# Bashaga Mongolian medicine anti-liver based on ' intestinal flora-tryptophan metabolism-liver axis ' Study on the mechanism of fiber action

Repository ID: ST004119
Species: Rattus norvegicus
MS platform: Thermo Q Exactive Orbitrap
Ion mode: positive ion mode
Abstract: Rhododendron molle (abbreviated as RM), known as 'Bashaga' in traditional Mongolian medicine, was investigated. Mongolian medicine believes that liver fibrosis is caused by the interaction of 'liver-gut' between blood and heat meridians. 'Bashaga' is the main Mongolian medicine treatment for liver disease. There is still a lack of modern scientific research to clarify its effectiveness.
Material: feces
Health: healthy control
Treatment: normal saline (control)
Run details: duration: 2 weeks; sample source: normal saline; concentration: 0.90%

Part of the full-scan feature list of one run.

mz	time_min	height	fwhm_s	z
267.137	7.27	6.9e5	7	-
219.211	7.27	5.5e5	9	-
333.243	7.27	4.4e5	7	-
296.637	7.27	4.2e5	11	-
112.520	7.27	4.1e5	33	-
282.279	7.27	3.6e5	7	-
510.213	7.27	2.9e5	7	-
649.377	7.27	1.9e5	11	-
333.204	7.31	6.1e5	17	-
275.123	7.31	5.5e5	9	-
683.507	7.31	5.2e5	9	1
498.257	7.31	2.6e5	11	-
677.371	7.31	2.2e5	7	-
313.237	7.31	1.8e5	15	-
547.361	7.31	1.2e5	37	-
422.275	7.31	1.0e5	26	-
295.227	7.35	1.4e6	13	1
371.259	7.35	6.8e5	11	1
407.295	7.35	4.4e5	9	-
425.305	7.35	2.7e5	31	-
601.312	7.35	2.3e5	20	-
130.154	7.35	2.0e5	31	-
265.253	7.35	1.9e5	13	-
698.431	7.35	1.9e5	13	-
465.299	7.35	1.8e5	9	-
672.416	7.35	1.5e5	13	-
130.522	7.35	1.2e5	24	-
325.238	7.38	1.0e6	9	-
339.290	7.38	4.9e5	28	1
275.201	7.38	4.8e5	15	-
291.196	7.38	4.1e5	11	-
746.490	7.38	3.4e5	15	-
309.206	7.38	3.0e5	9	-
146.060	7.38	2.8e5	11	-
331.188	7.38	2.7e5	9	-
307.226	7.38	2.3e5	22	-
661.406	7.38	2.0e5	26	-
253.216	7.38	1.7e5	15	-
315.194	7.38	1.5e5	13	-
733.361	7.38	1.3e5	26	-
558.385	7.38	1.2e5	37	-
151.076	7.38	1.1e5	24	-
475.342	7.38	1.0e5	28	-
417.337	7.42	8.3e5	9	1
641.402	7.42	7.7e5	11	1
491.275	7.42	7.5e5	20	1
728.406	7.42	7.5e5	22	1
411.362	7.42	3.9e5	22	-
296.146	7.42	3.3e5	7	-
132.035	7.42	2.9e5	52	-
385.347	7.42	2.7e5	11	-
663.356	7.42	2.7e5	11	-
189.128	7.42	2.6e5	20	-
367.336	7.42	2.4e5	11	-
601.410	7.42	2.4e5	7	-
155.011	7.42	2.1e5	17	-
546.356	7.42	1.7e5	11	-
184.112	7.42	1.3e5	17	-
389.305	7.42	1.3e5	20	-
774.412	7.42	1.2e5	17	-
158.191	7.42	1.2e5	48	-
582.343	7.42	1.2e5	11	-
475.305	7.42	9.6e4	17	-
816.495	7.42	8.9e4	11	-
283.264	7.42	8.9e4	24	-
291.232	7.45	1.6e5	9	-
184.074	7.45	1.5e5	11	-
564.333	7.45	1.2e5	11	-
443.353	7.49	1.3e6	9	1
349.235	7.49	6.8e5	9	-
473.327	7.49	5.5e5	11	-
309.243	7.49	3.5e5	11	-
162.055	7.49	3.0e5	24	-
327.269	7.49	1.8e5	9	-
344.280	7.49	1.7e5	9	-
501.356	7.49	1.6e5	24	-
483.309	7.49	1.6e5	20	-
147.121	7.49	1.2e5	52	-
465.165	7.53	1.8e6	7	1
460.210	7.53	7.6e5	7	-
488.241	7.53	6.2e5	7	-
186.076	7.53	2.7e5	9	-
626.442	7.53	2.6e5	9	-
919.568	7.53	2.6e5	13	3
501.304	7.53	2.0e5	11	-
303.232	7.53	1.9e5	26	-
484.348	7.53	1.8e5	15	-
208.061	7.53	1.6e5	13	-
317.269	7.53	1.5e5	9	-
251.201	7.53	1.1e5	39	-
187.127	7.53	1.0e5	65	-
382.244	7.53	9.6e4	15	-
151.112	7.53	9.1e4	13	-
330.300	7.53	8.8e4	15	-
521.346	7.53	8.3e4	15	-
459.347	7.56	1.9e6	9	1
293.248	7.56	1.8e6	9	1
261.222	7.56	1.7e6	9	-
415.321	7.56	9.7e5	9	1
401.342	7.56	9.3e5	11	1
428.374	7.56	6.8e5	7	1
383.331	7.56	6.0e5	15	1
243.211	7.56	5.9e5	9	-
374.327	7.56	4.9e5	9	-
278.188	7.56	4.7e5	15	-
556.370	7.56	4.4e5	11	-
661.525	7.56	3.5e5	22	1
454.390	7.56	3.0e5	11	-
413.342	7.56	2.6e5	37	-
223.170	7.56	2.0e5	20	-
474.226	7.56	1.6e5	9	-
481.330	7.56	1.6e5	28	-
509.325	7.56	1.3e5	35	-
155.994	7.56	1.3e5	11	-
237.185	7.56	1.2e5	11	-
205.017	7.56	9.2e4	17	-
431.313	7.60	5.3e5	11	1
253.180	7.60	3.3e5	9	-
427.284	7.60	3.0e5	11	-
110.522	7.60	3.0e5	30	-
310.238	7.60	1.6e5	15	-
248.150	7.60	1.3e5	63	-
111.017	7.60	1.1e5	30	-
110.024	7.60	8.8e4	22	-
387.289	7.64	2.8e5	9	-
109.516	7.64	1.5e5	17	-
421.310	7.67	2.8e5	20	-
502.291	7.67	2.1e5	9	-
369.279	7.67	1.9e5	9	-
538.385	7.67	1.7e5	9	-
554.421	7.71	1.1e6	11	1
144.066	7.71	8.6e5	11	-
698.432	7.71	4.3e5	7	-
483.345	7.71	4.2e5	20	-
339.290	7.71	3.7e5	11	-
471.310	7.71	1.7e5	22	-
948.537	7.71	1.6e5	22	-
155.994	7.71	1.3e5	48	-
485.326	7.71	1.2e5	9	-
772.432	7.71	1.1e5	9	-
456.318	7.71	9.6e4	15	-
437.327	7.71	8.7e4	26	-
659.354	7.74	6.8e5	15	1
321.243	7.74	6.5e5	9	-
411.326	7.74	6.5e5	15	1
543.292	7.74	5.4e5	13	-
355.264	7.74	4.8e5	17	1
360.228	7.74	4.3e5	102	2
460.280	7.74	4.0e5	9	-
441.373	7.74	3.6e5	15	-
565.274	7.74	2.7e5	9	-
393.315	7.74	2.2e5	20	-
125.964	7.74	1.5e5	30	-
157.989	7.74	1.4e5	52	-
201.237	7.74	1.4e5	33	-
166.983	7.74	1.2e5	100	-
431.353	7.74	1.2e5	26	-
558.385	7.74	1.1e5	22	-
172.170	7.74	1.1e5	57	-
157.994	7.74	1.1e5	59	-
181.978	7.74	1.1e5	50	-
100.957	7.74	1.1e5	31	-
219.138	7.74	9.5e4	9	-
441.337	7.78	1.3e6	11	1
371.280	7.78	7.4e5	13	-
469.312	7.78	5.7e5	13	-
385.347	7.78	5.7e5	9	-
423.326	7.78	5.5e5	13	1
211.112	7.78	1.6e5	13	-
100.014	7.78	1.6e5	35	-
193.159	7.82	1.3e6	11	1
177.164	7.82	9.9e5	11	-
233.190	7.82	9.7e5	9	-
215.180	7.82	7.3e5	9	-
391.336	7.82	6.9e5	9	-
237.222	7.82	6.8e5	13	-
245.190	7.82	6.4e5	9	-
255.232	7.82	6.3e5	11	-
221.190	7.82	6.3e5	9	-
219.175	7.82	6.2e5	15	-
201.164	7.82	6.1e5	11	-
203.180	7.82	6.1e5	13	-
187.148	7.82	5.3e5	11	-
337.274	7.82	4.7e5	11	-
473.309	7.82	3.2e5	13	-
273.222	7.82	1.6e5	13	-
271.227	7.82	1.4e5	11	-
138.055	7.82	9.5e4	24	-
359.295	7.85	1.4e6	9	-
485.363	7.85	1.3e6	9	1
175.148	7.85	1.1e6	13	-
189.164	7.85	1.0e6	11	-
415.304	7.85	9.7e5	9	-
544.338	7.85	9.4e5	9	1
161.133	7.85	7.7e5	11	-
207.175	7.85	7.6e5	11	-
702.463	7.85	7.6e5	15	1
231.175	7.85	6.4e5	11	-
163.148	7.85	5.5e5	11	-
147.117	7.85	5.3e5	11	-
